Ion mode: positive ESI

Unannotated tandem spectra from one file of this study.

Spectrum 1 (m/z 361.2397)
86.0426:3 87.0610:5 91.0552:6 93.0702:15 100.1120:3 102.0729:9 108.0240:3 108.0805:5 116.0886:3 116.1072:16 117.0366:3 117.0727:40 118.0721:11 128.0318:5 129.0732:11 130.1050:18 131.0539:4 137.1326:3 143.0868:6 145.1038:73 146.1058:9 147.0656:100 147.1166:9 148.0681:7 149.0625:10 157.1017:5 158.1356:3 159.1154:3 163.0599:9 186.1667:3 188.1576:3 190.1066:13 219.1223:34 220.1230:6 233.1396:3 296.1056:3

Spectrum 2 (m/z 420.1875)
85.1014:6 89.0421:6 93.0701:5 95.0855:10 103.0570:6 107.0851:5 117.0363:10 129.0359:11 129.0731:6 142.1036:5 144.1203:18 146.0812:5 147.0652:23 149.0442:11 169.0667:11 174.1126:4 189.0760:6 191.0897:17 203.0927:5 205.1079:5 217.1068:100 218.1074:18 219.0858:26 219.1047:7 231.1228:9 247.1187:8 271.1183:7 281.1252:8 303.1223:5 305.1421:6 309.0962:7 345.1363:7 345.1989:6 361.1664:34 361.2321:6 362.1690:10

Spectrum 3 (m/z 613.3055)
103.0212:6 103.0572:3 129.0365:3 129.0731:6 131.0347:2 133.0133:2 133.0502:6 147.0655:30 148.0666:4 149.0445:7 177.0393:4 189.0763:2 191.0918:100 192.0927:13 193.0892:6 204.0993:7 217.1071:32 218.1075:5 219.1042:2 221.0835:4 265.1100:73 266.1113:15 267.1080:7 291.1256:4 293.1413:6 305.1412:17 306.1428:5 318.1493:9 319.1548:6 367.1596:12 368.1603:4 393.1754:3 433.2051:6 434.2077:2 507.2249:5 508.2258:2

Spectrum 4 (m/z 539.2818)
87.0556:22 91.0571:5 100.0210:10 103.0573:9 116.0526:15 117.0367:8 129.0663:18 131.0341:5 132.0838:5 133.0504:6 133.0680:7 137.0717:5 147.0655:46 149.0444:7 155.0813:6 173.0862:11 174.0937:7 189.0751:6 201.1044:15 202.1119:10 205.1066:14 217.1076:9 246.1324:11 269.1307:16 300.1426:6 319.1570:9 441.1620:100 442.1622:36 443.1601:18 456.1850:41 457.1918:55 458.1906:21 459.1904:10 485.2239:10 523.2480:13 524.2509:5

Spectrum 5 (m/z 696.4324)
91.0567:18 93.0698:6 105.0699:7 117.0364:16 117.0712:5 119.0860:8 129.0365:10 129.0721:6 131.0521:4 131.0860:10 143.0861:7 145.1009:8 147.0654:15 149.0447:19 157.1007:8 159.1165:8 211.1480:4 227.1780:6 253.1945:35 254.1989:8 281.2253:4 319.2405:4 337.2513:13 343.2446:8 425.2859:6 426.2929:11 427.3017:100 428.3043:18 429.3040:6 515.3354:5 516.3420:9 517.3504:18 518.3524:6 681.4194:35 682.4216:23 683.4208:7

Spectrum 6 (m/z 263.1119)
101.0234:9 117.0368:2 129.0366:3 129.0726:1 147.0656:22 148.0663:2 149.0626:2 173.0627:100 174.0647:9 175.0605:3 211.1048:2 247.0813:16 248.0831:3

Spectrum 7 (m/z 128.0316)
85.0476:1 85.0647:3 85.1017:1 87.0628:4 89.0620:2 90.0491:2 91.0554:6 92.9920:3 93.0694:9 97.0466:5 97.0676:4 99.0812:9 103.0566:2 105.0702:2 106.0444:1 106.0773:3 107.0856:3 109.1014:8 110.1060:3 111.0467:2 112.0355:2 112.0748:4 113.0227:100 113.0754:3 115.0400:7 119.0541:3 121.1015:5 122.0292:1 124.1169:2 125.1292:3 126.1269:6 128.0316:18

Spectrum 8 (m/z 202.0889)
85.0484:7 86.0606:8 87.0452:3 91.0544:2 93.0694:4 93.0948:3 96.0800:3 97.1013:2 98.0620:3 99.0623:3 100.0569:2 107.0858:6 111.0624:3 112.0748:5 114.0533:2 116.0529:5 117.0715:8 121.1004:3 124.0774:3 128.0900:2 129.0372:17 130.0504:2 145.1008:3 155.0999:2 156.0831:2 157.1030:4 158.0619:13 161.1010:2 170.0588:2 171.0455:3 171.0772:2 174.0939:3 174.1217:4 186.0582:7 187.1499:2 202.0889:100

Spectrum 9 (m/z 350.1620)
100.0580:23 101.0645:8 103.0215:7 117.0365:60 119.0875:9 128.0903:7 130.0322:22 133.0502:10 146.0633:29 147.0655:43 148.0677:9 160.0784:40 161.0823:13 163.0967:7 174.0950:29 188.1284:7 202.0709:52 203.0739:10 204.0867:10 205.1065:46 206.1067:7 218.1025:100 219.1046:17 220.1012:9 232.1176:86 233.1187:16 233.1442:12 234.1154:11 278.1226:11 292.1209:10 306.1360:30 307.1379:9 333.1331:7 334.1307:45 335.1335:14 350.1620:45

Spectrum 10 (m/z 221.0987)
85.1008:11 87.0443:8 89.0422:12 93.0703:12 95.0854:19 97.1015:27 100.0589:9 101.0231:34 103.0200:9 105.0699:13 111.1167:10 113.0229:16 115.0696:13 117.0367:73 120.0794:9 125.0976:8 130.0687:10 133.0675:12 135.1159:10 141.0182:31 143.0529:22 149.0448:39 157.1234:9 159.0850:10 163.0971:8 173.0639:12 177.0738:11 179.0884:11 185.0620:38 193.1041:15 205.0676:69 205.1058:9 206.0690:11 209.1898:14 215.0362:12 221.0987:100

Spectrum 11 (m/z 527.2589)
91.0566:10 103.0575:24 117.0362:32 117.0724:10 133.0137:15 143.0518:9 147.0655:100 148.0665:15 149.0449:24 157.0684:17 189.0761:36 191.0914:22 204.0992:9 205.1068:25 217.1070:41 221.0838:10 257.1024:15 292.1330:52 293.1369:13 294.1316:9 303.1630:10 305.1429:13 307.1573:14 319.1566:18 331.1211:10 333.1343:10 347.1517:31 348.1527:10 349.1467:7 393.1736:8 421.1702:19 422.1714:8 437.2016:16 511.2201:28 512.2225:13 513.2222:8
